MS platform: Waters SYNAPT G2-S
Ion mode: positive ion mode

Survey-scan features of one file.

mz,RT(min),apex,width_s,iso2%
814.584,12.78,3.5e2,7,-
393.298,12.78,3.0e2,57,-
533.311,12.80,5.6e2,39,-
846.700,12.80,4.8e2,61,-
457.277,12.80,4.5e2,11,-
797.739,12.80,4.0e2,24,-
790.648,12.80,3.3e2,17,-
337.104,12.80,3.2e2,27,-
309.278,12.80,3.1e2,24,-
401.238,12.82,8.5e2,91,-
919.693,12.82,4.5e2,16,-
830.671,12.82,4.0e2,56,-
825.692,12.82,3.7e2,12,-
484.254,12.82,3.3e2,25,-
804.658,12.82,3.1e2,11,-
506.185,12.82,3.1e2,21,-
583.405,12.82,3.1e2,19,-
775.622,12.82,2.9e2,17,-
694.543,12.83,4.0e2,29,-
825.771,12.85,5.2e2,27,-
1014.766,12.85,4.3e2,15,-
815.710,12.85,4.3e2,23,-
442.299,12.85,3.5e2,37,-
445.261,12.87,6.2e2,13,-
815.652,12.87,5.4e2,22,-
857.705,12.87,5.3e2,13,-
818.670,12.87,4.7e2,20,-
706.506,12.87,3.8e2,7,-
621.365,12.87,3.4e2,11,-
577.335,12.89,4.6e2,10,-
761.559,12.89,4.5e2,15,-
827.634,12.89,3.4e2,15,-
970.736,12.90,7.5e2,6,-
859.715,12.90,5.5e2,10,-
703.549,12.90,5.1e2,9,63
789.641,12.90,4.9e2,18,-
733.512,12.90,4.8e2,11,-
869.689,12.90,4.4e2,7,-
734.540,12.90,3.5e2,13,-
301.075,12.90,3.4e2,40,-
920.718,12.90,3.2e2,11,-
549.405,12.90,3.2e2,11,-
561.362,12.90,3.1e2,30,-
312.362,12.90,3.0e2,13,-
413.266,12.93,1.2e3,12,-
649.479,12.93,1.1e3,9,20
824.766,12.93,1.0e3,11,-
796.742,12.93,9.9e2,13,-
810.750,12.93,9.8e2,9,-
429.239,12.93,8.5e2,30,-
808.738,12.93,8.0e2,8,-
845.704,12.93,8.0e2,10,-
794.722,12.93,7.7e2,10,-
1040.781,12.93,7.4e2,14,-
577.444,12.93,6.8e2,9,-
327.255,12.93,6.8e2,8,-
768.705,12.93,6.1e2,15,-
898.782,12.93,5.6e2,13,-
876.794,12.93,5.4e2,32,-
803.650,12.93,5.2e2,14,-
897.726,12.93,5.2e2,10,-
701.531,12.93,5.0e2,21,-
551.508,12.93,4.8e2,5,-
843.695,12.93,4.8e2,16,-
923.743,12.93,4.6e2,9,-
628.549,12.93,4.5e2,11,-
522.599,12.93,4.2e2,9,-
806.721,12.93,4.1e2,17,-
841.672,12.93,4.0e2,13,-
908.702,12.93,4.0e2,37,-
871.728,12.93,3.7e2,9,-
695.595,12.93,3.7e2,8,-
593.420,12.93,3.6e2,8,-
787.674,12.93,3.6e2,6,-
187.126,12.93,3.6e2,19,-
783.597,12.93,3.5e2,10,-
696.573,12.93,3.5e2,28,-
773.663,12.93,3.4e2,10,-
855.744,12.93,3.0e2,10,-
875.786,12.93,3.0e2,15,-
291.141,12.93,3.0e2,14,-
788.578,12.93,2.9e2,19,-
856.720,12.93,2.9e2,11,-
719.520,12.95,6.5e2,12,-
717.505,12.95,5.8e2,12,-
696.587,12.95,4.5e2,9,-
827.709,12.95,4.2e2,13,-
902.814,12.95,4.0e2,28,-
921.723,12.95,3.8e2,42,-
703.543,12.95,3.7e2,12,-
825.782,12.95,3.5e2,8,-
682.514,12.95,3.4e2,10,-
780.706,12.95,3.4e2,11,-
885.727,12.95,3.3e2,16,-
759.568,12.95,3.0e2,13,-
900.798,12.95,3.0e2,15,-
633.512,12.95,3.0e2,12,-
996.754,12.97,1.3e3,9,-
536.610,12.97,4.4e2,6,-
820.652,12.97,3.8e2,32,-
535.471,12.97,3.6e2,13,-
462.294,12.97,3.6e2,12,-
814.599,12.97,3.3e2,22,-
761.605,12.97,3.2e2,7,-
822.750,12.98,8.1e2,25,-
953.728,12.98,4.6e2,7,-
814.573,12.98,3.8e2,8,-
621.358,12.98,3.7e2,11,-
388.393,12.98,3.3e2,10,-
864.684,12.98,3.2e2,10,-
952.730,13.00,8.9e2,10,29
926.712,13.00,6.8e2,10,-
351.142,13.00,3.3e2,6,-
239.149,13.00,3.0e2,7,-
549.412,13.02,4.0e3,5,7
598.628,13.02,2.8e3,6,10
504.437,13.02,4.6e2,5,-
594.367,13.02,3.7e2,23,-
484.937,13.02,3.1e2,9,-
544.457,13.03,4.8e3,5,-
420.041,13.03,4.4e3,3,-
355.284,13.03,2.3e3,4,-
818.605,13.03,2.1e3,5,21
340.085,13.03,2.0e3,3,-
345.041,13.03,1.9e3,3,-
367.022,13.03,1.6e3,3,-
361.015,13.03,1.3e3,3,-
440.971,13.03,1.2e3,3,-
382.996,13.03,1.1e3,4,-
383.315,13.03,1.1e3,5,-
462.954,13.03,1.1e3,3,-
163.037,13.03,8.9e2,3,-
240.232,13.03,5.5e2,6,-
187.144,13.03,4.1e2,12,-
133.064,13.03,3.2e2,14,-
550.342,13.05,5.9e2,6,-
150.113,13.05,5.8e2,6,-
172.095,13.05,4.8e2,11,-
131.064,13.05,4.7e2,4,-
335.167,13.05,4.0e2,57,-
255.219,13.07,3.5e3,3,-
124.087,13.07,1.1e3,9,-
194.117,13.07,7.8e2,3,-
164.128,13.07,4.1e2,3,-
439.194,13.07,3.2e2,6,-
230.141,13.09,6.3e2,5,-
247.167,13.09,4.8e2,3,-
165.114,13.09,4.4e2,4,-
313.186,13.09,2.9e2,89,-
144.992,13.12,3.8e3,8,-
1101.721,13.15,6.8e3,8,-
1101.367,13.15,6.5e3,8,-
1112.315,13.15,6.3e3,5,-
1166.139,13.15,6.2e3,6,-
1036.625,13.15,6.1e3,9,-
985.800,13.15,6.0e3,6,-
1097.839,13.15,6.0e3,8,-
1097.951,13.15,5.9e3,10,-
985.595,13.15,5.8e3,6,-
985.645,13.15,5.8e3,6,-
1169.385,13.15,5.8e3,6,-
1036.844,13.15,5.8e3,8,-
1050.519,13.15,5.6e3,5,-
1101.246,13.15,5.4e3,5,-
1050.573,13.15,5.4e3,6,-
984.797,13.15,5.2e3,5,-
1100.366,13.15,5.1e3,8,-
1050.352,13.15,4.9e3,7,-
1097.484,13.15,4.6e3,7,-
1182.020,13.15,4.5e3,6,-
1037.124,13.15,4.5e3,5,-
1169.513,13.15,4.4e3,6,-
985.536,13.15,4.4e3,7,-
1181.897,13.15,4.2e3,6,-
1097.898,13.15,4.2e3,7,-
1166.450,13.15,4.1e3,5,-
1098.014,13.15,4.1e3,9,-
985.484,13.15,4.1e3,5,-
1181.584,13.15,3.8e3,6,-
1036.564,13.15,3.8e3,5,-
1181.832,13.15,3.8e3,7,-
1112.491,13.15,3.7e3,5,-
985.432,13.15,3.7e3,6,-
1040.072,13.15,3.6e3,5,-
995.227,13.15,3.3e3,6,-
1170.701,13.15,3.1e3,6,-
1166.638,13.15,3.1e3,7,-
1169.821,13.15,2.9e3,6,-
1169.764,13.15,2.4e3,7,-
1037.067,13.15,2.4e3,7,-
995.332,13.15,2.2e3,6,-
1036.509,13.15,1.8e3,9,-
1173.763,13.15,1.4e3,10,-
1170.201,13.17,6.7e3,6,-
1170.644,13.17,6.6e3,6,-
982.326,13.17,6.6e3,5,-
1112.371,13.17,6.4e3,7,-
1039.459,13.17,6.3e3,5,-
1169.326,13.17,6.1e3,6,-
1039.344,13.17,6.0e3,6,-
982.276,13.17,5.9e3,6,-
1039.621,13.17,5.9e3,5,-
1169.262,13.17,5.8e3,6,-
1169.135,13.17,5.8e3,5,-
985.753,13.17,5.7e3,5,-
982.167,13.17,5.6e3,5,-
1039.677,13.17,5.3e3,5,-
982.121,13.17,5.2e3,5,-
1169.075,13.17,5.0e3,6,-
1100.838,13.17,4.6e3,8,-
1050.628,13.17,4.5e3,5,-
1169.197,13.17,4.2e3,5,-
982.486,13.17,4.2e3,7,-
1037.011,13.17,4.0e3,8,-
982.065,13.17,3.9e3,6,-
985.061,13.17,3.5e3,6,-
1050.462,13.17,3.3e3,7,-
933.164,13.17,3.1e3,6,-
1050.798,13.17,3.1e3,5,-
984.641,13.17,3.0e3,9,-
1168.843,13.17,1.8e3,6,-
1050.959,13.17,1.6e3,7,-
984.901,13.20,5.5e3,6,-
982.438,13.20,4.6e3,4,-
1112.662,13.20,4.1e3,8,-
1098.190,13.20,3.6e3,6,-
995.438,13.20,2.4e3,6,-
1040.187,13.20,2.3e3,8,-
936.507,13.22,6.0e3,6,-
935.808,13.22,5.6e3,8,-
936.611,13.22,4.0e3,8,-
1169.689,13.22,2.2e3,7,-
1039.785,13.23,6.6e3,9,-
122.964,13.23,1.1e3,7,-
230.890,13.25,3.9e3,13,-
1097.652,13.25,1.9e3,5,-
115.979,13.25,8.0e2,6,-
306.895,13.25,6.8e2,7,-
116.975,13.27,5.4e3,11,-
160.965,13.27,4.4e3,9,-
260.889,13.27,3.3e3,8,-
114.960,13.27,1.6e3,9,-
244.917,13.27,1.3e3,8,-
112.980,13.27,1.2e3,9,-
244.867,13.27,9.4e2,6,-
248.863,13.27,9.4e2,7,-
290.922,13.27,8.5e2,9,-
174.992,13.27,6.6e2,13,-
259.893,13.27,6.1e2,5,-
112.967,13.27,3.9e2,7,-
141.959,13.29,5.8e3,10,-
318.793,13.29,1.5e3,6,-
138.959,13.29,1.3e3,9,-
217.884,13.29,1.0e3,6,-
131.986,13.29,7.6e2,12,-
332.819,13.29,4.4e2,3,-
172.862,13.29,3.9e2,6,-
103.956,13.29,3.5e2,12,-
156.889,13.29,3.0e2,9,-
218.867,13.30,6.3e2,7,-
155.985,13.30,4.2e2,4,-
108.962,13.30,4.1e2,8,-
157.965,13.30,3.3e2,4,-
131.931,13.30,3.3e2,9,-
258.888,13.32,8.0e2,13,-
111.969,13.32,7.8e2,10,-
363.790,13.32,5.5e2,8,-
139.963,13.32,4.9e2,8,-
114.980,13.32,4.5e2,8,-
132.970,13.32,3.9e2,10,-
137.988,13.34,1.4e3,21,-
259.880,13.34,3.3e2,13,-
377.816,13.35,4.7e2,5,-
130.967,13.35,4.1e2,20,-
173.870,13.35,3.1e2,12,-
217.860,13.37,6.8e2,12,-
277.892,13.37,6.1e2,10,-
347.817,13.37,4.5e2,14,-
170.098,13.37,3.8e2,7,-
117.935,13.37,3.3e2,19,-
171.149,13.37,3.1e2,14,-
247.863,13.37,3.1e2,7,-
234.885,13.39,4.4e2,8,-
275.888,13.41,3.9e2,14,-
322.889,13.41,3.3e2,20,-
126.972,13.41,3.1e2,18,-
408.788,13.41,3.0e2,7,-
159.957,13.42,1.4e3,22,-
158.961,13.42,3.7e2,12,-
247.893,13.47,4.2e2,10,-
116.951,13.47,4.1e2,19,-
173.984,13.54,5.6e2,12,-
115.967,13.57,3.1e2,8,-
195.912,13.61,4.0e2,24,-
130.978,13.61,3.8e2,11,-
276.886,13.66,3.2e2,7,-
196.954,13.71,3.9e2,28,-
209.939,13.77,3.3e2,21,-
195.913,13.84,3.7e2,12,-
136.922,13.98,3.4e2,31,-
127.039,14.07,3.4e2,15,-
230.892,14.07,3.2e2,5,-
195.912,14.56,3.6e2,10,-
